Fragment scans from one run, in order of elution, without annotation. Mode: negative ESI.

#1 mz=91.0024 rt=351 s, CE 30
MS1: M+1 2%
65.7666 999, 52.7552 966

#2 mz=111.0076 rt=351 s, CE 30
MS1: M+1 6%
83.0126 999, 55.0176 276, 111.0079 218, 109.0024 43, 84.8859 37

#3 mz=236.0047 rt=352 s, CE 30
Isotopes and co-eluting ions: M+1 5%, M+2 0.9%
61.9870 999, 142.9976 105, 173.0082 14, 217.5942 11

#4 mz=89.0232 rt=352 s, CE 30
59.0125 999, 89.0232 694, 59.0583 109, 58.9377 107

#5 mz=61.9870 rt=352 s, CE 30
61.9870 999

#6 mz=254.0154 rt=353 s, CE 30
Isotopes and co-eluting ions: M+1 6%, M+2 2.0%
61.9870 999

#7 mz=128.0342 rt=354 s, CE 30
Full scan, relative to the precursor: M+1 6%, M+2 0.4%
128.0343 999, 82.0285 31

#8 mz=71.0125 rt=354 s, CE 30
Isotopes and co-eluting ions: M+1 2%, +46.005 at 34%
71.0126 999, 53.0020 115, 68.9968 31, 56.0356 19

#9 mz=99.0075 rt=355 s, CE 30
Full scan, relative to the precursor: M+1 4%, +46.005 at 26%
71.0125 999, 99.0078 156

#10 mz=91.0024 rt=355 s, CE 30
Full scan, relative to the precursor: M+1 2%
57.4313 999

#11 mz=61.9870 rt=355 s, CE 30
61.9870 999

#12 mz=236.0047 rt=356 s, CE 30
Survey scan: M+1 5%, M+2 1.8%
61.9870 999, 142.9975 84

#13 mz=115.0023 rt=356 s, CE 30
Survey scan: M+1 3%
71.0126 999, 115.0029 57, 106.8351 33, 50.6685 31, 61.4502 30, 62.4021 30, 52.3574 30, 61.6936 29, 57.2598 28

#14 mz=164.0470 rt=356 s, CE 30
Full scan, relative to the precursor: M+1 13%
149.0235 999, 121.0284 245, 164.0471 56, 135.0442 18, 149.0521 11

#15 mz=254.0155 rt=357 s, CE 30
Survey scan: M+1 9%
61.9870 999

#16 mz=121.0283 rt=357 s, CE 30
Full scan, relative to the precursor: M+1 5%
121.0284 999, 93.0334 733, 65.0020 395, 58.9723 43

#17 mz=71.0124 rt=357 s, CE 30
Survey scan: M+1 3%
71.0126 999, 53.0019 25, 67.1840 18

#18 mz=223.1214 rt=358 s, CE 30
164.0471 999, 149.0235 648, 208.0374 525, 179.0707 119, 193.0137 95, 147.0443 82, 152.0106 45, 163.0394 34, 135.0442 22, 121.0284 20, 169.0500 18, 132.0208 12, 164.0801 12

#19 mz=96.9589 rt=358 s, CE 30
96.9589 999, 79.9561 59

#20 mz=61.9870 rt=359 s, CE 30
61.9870 999

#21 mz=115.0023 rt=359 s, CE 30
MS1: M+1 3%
71.0126 999, 115.0023 41, 92.3806 20, 65.5593 18, 68.2935 18, 51.6508 17, 76.9805 16

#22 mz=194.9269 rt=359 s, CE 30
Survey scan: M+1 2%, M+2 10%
96.9589 999, 194.9270 18

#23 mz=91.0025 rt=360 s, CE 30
67.1070 999, 59.8260 957

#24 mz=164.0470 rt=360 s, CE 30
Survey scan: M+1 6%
149.0235 999, 121.0284 225, 164.0471 65, 135.0443 18

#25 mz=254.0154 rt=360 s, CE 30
61.9870 999, 212.8682 67, 212.8428 26

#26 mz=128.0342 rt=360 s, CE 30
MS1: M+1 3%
128.0343 999, 82.0284 16

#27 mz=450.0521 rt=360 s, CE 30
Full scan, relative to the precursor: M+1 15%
96.9589 999, 450.0549 842, 98.9548 742, 95.9511 466, 97.9470 349, 74.9898 236, 76.9856 169, 98.9630 126, 79.9561 101, 81.9519 84, 97.9558 47, 206.0463 41, 75.9931 37, 261.0100 28, 85.0284 28, 259.0134 26, 276.9868 25, 50.0055 24

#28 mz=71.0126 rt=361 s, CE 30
71.0126 999, 57.7236 26

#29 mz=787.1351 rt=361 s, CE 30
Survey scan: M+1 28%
447.0542 999, 96.9589 903, 95.9511 357, 74.9897 187, 79.9561 100, 259.0134 22, 205.0441 15, 85.0280 13, 274.9898 12, 254.2299 11, 528.6547 11, 471.2595 11, 352.0763 10, 203.8173 10, 78.9005 10

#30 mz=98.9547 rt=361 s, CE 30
98.9547 999, 81.9519 55, 71.0127 51

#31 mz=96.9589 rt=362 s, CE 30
96.9589 999, 79.9561 60

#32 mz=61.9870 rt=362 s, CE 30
61.9870 999

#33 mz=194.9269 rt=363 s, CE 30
96.9589 999, 151.0390 62, 74.9900 32, 107.0491 31, 71.0125 18, 59.0127 16, 89.0231 15, 194.9263 11

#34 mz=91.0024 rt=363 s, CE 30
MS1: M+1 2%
69.6928 999, 64.3720 944, 57.2571 879, 63.8331 877, 56.4205 860, 69.1085 850

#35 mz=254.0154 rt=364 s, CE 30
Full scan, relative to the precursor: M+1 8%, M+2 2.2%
61.9870 999

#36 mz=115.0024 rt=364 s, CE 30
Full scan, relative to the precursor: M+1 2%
71.0126 999, 73.9066 47, 91.0127 38

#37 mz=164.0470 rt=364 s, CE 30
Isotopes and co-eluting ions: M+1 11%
149.0235 999, 121.0284 205, 164.0471 64, 135.0442 16

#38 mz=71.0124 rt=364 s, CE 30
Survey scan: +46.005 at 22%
71.0125 999, 53.0020 37, 50.9475 25, 62.6985 24, 65.1400 24

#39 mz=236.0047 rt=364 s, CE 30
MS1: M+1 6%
61.9870 999, 142.9977 102

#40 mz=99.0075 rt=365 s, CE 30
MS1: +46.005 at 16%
71.0126 999, 99.0076 67, 76.8748 31

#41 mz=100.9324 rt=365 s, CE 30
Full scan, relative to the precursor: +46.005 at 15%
100.9324 999, 73.0284 162, 59.0126 51, 69.0321 34

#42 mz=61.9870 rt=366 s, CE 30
61.9870 999

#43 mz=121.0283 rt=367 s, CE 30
121.0284 999, 93.0332 648, 65.0021 334, 77.5579 168, 92.1922 155, 62.1308 143

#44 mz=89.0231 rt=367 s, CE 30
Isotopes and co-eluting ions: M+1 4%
59.0126 999, 89.0233 666, 71.0127 266

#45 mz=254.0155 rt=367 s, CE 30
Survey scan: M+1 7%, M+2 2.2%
61.9870 999

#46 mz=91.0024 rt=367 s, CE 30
58.9551 999, 84.0365 866, 73.0330 859, 88.9506 829, 67.0481 817

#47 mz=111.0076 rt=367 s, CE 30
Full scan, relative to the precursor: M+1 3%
83.0126 999, 55.0177 281, 111.0078 128, 65.4932 62, 63.2129 61, 52.7304 55

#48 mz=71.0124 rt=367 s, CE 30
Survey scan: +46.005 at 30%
71.0126 999, 53.0019 122, 51.2876 21

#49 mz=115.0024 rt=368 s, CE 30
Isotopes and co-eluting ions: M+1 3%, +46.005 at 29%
71.0124 999, 89.9362 100, 62.9056 87

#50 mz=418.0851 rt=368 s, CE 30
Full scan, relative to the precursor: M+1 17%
96.9589 999, 418.0854 777, 74.9897 398, 95.9511 382, 79.9560 60, 176.0744 54, 135.9705 42, 195.0329 29, 259.0129 24, 274.9875 14, 71.0126 13, 183.1312 13, 407.4968 12, 125.1475 12

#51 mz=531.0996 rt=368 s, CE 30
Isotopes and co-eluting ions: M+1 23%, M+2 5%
223.0610 999, 164.0471 151, 71.0126 113, 61.9870 51, 115.0027 47, 208.0372 33, 149.0240 32, 179.0711 21, 339.0709 18, 219.1499 11, 223.1125 10

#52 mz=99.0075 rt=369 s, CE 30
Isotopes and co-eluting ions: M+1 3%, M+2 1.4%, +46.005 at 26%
71.0126 999, 99.0076 150, 53.0026 28

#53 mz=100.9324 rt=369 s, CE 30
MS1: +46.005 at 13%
100.9326 999, 73.0283 186, 59.0127 74

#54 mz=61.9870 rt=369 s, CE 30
61.9870 999

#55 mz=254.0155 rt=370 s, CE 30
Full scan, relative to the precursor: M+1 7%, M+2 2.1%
61.9870 999, 216.8998 11

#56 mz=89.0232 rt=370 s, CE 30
59.0125 999, 89.0230 621, 71.0125 288, 51.2073 168, 74.2257 153, 50.2870 129

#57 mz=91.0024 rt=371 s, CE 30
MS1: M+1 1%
60.0619 999, 63.9139 840, 53.0290 835, 80.0502 818, 61.0774 788, 53.9036 774, 58.8887 773, 91.0001 761, 56.9284 728, 52.0343 720, 70.0837 717, 52.0376 675, 68.0970 667

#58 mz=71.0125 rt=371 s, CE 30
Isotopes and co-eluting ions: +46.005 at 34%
71.0125 999, 53.0022 118

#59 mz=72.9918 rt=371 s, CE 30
72.9920 999

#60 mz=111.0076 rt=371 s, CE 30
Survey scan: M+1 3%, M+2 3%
83.0126 999, 55.0177 238, 111.0076 120, 58.0044 78

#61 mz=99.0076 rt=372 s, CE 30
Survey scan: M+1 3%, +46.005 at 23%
71.0126 999, 99.0078 175, 77.9167 40

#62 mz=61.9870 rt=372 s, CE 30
61.9870 999

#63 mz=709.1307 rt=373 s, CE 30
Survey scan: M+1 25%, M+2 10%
223.0610 999, 164.0472 123, 71.0126 105, 115.0025 42, 208.0374 30, 149.0237 26, 339.0724 25, 179.0708 24, 223.0074 11, 133.0131 11

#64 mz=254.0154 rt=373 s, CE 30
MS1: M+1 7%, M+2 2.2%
61.9871 999, 142.9977 11

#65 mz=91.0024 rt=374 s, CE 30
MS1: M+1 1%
86.7025 999, 59.3534 921, 58.2868 879, 57.3411 856, 65.3279 851, 78.7088 830

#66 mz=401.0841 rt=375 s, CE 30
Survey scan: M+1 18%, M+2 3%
61.9870 999, 313.1204 30, 281.0931 30, 239.0832 12

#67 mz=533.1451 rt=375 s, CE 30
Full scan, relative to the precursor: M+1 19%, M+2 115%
194.0487 999, 223.0610 43, 225.0663 26, 224.0645 21, 79.9566 17, 194.0910 13

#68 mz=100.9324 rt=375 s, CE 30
100.9324 999, 73.0284 65

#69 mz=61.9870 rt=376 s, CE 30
61.9870 999

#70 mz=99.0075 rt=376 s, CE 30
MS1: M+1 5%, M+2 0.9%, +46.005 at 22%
71.0126 999, 99.0078 67

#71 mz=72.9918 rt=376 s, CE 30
72.9919 999, 50.4007 67, 53.3731 58, 61.9759 58

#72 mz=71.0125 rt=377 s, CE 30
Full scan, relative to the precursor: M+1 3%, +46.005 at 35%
71.0126 999, 53.0020 103, 68.9968 27, 57.4439 23, 67.0832 23

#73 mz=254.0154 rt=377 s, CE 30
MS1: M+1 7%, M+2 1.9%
61.9870 999

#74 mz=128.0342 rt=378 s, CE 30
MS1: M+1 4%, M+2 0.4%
128.0343 999, 112.4187 10

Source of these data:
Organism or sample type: Arabidopsis thaliana
Instrument: Thermo Q Exactive HF hybrid Orbitrap
Preparation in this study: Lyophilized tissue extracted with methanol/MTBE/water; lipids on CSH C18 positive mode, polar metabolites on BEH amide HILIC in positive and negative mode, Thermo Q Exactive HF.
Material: plant tissue
Method: HILIC amide, negative mode
Study: Arabidopsis Nit1 knockout metabolomics
